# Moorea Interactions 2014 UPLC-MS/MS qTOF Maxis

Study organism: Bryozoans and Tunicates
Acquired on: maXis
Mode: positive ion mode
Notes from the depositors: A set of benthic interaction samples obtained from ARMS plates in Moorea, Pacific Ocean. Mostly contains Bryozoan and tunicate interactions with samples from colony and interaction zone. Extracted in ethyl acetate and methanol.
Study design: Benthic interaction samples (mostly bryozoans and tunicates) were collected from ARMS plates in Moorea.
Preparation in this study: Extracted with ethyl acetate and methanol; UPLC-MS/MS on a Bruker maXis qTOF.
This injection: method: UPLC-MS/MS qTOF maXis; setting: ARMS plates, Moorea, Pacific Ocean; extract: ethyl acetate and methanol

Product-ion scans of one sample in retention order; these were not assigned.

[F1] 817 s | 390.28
```
232.21/606
275.67/500
300.40/490
317.93/526
328.36/999
331.35/490
352.32/571
361.38/464
387.63/526
390.65/455
```

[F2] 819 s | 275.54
```
147.75/258
159.22/237
182.59/220
191.63/258
194.60/220
198.61/541
199.62/334
216.59/381
217.60/233
234.57/999
```

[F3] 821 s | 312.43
```
143.19/525
164.73/587
234.49/649
258.48/865
270.00/577
286.75/525
288.20/536
294.45/999
295.44/556
312.43/814
```

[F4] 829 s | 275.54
```
54.11/226
94.65/250
110.87/231
134.69/240
149.67/236
198.61/999
216.59/504
234.58/819
235.57/250
252.56/325
```

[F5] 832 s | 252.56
```
139.88/346
142.54/358
177.12/346
177.63/327
198.61/792
212.06/358
216.59/685
234.58/999
236.57/434
239.56/352
```

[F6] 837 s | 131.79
```
60.21/446
73.87/731
97.80/874
97.90/981
97.94/999
100.01/963
```

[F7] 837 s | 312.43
```
140.75/306
190.63/343
194.69/325
227.54/404
258.47/496
263.00/325
268.48/349
276.46/460
294.45/999
312.43/429
```

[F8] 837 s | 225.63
```
97.78/533
101.79/624
108.29/541
109.07/433
138.74/999
141.73/491
156.72/816
164.20/433
174.71/816
184.67/516
```
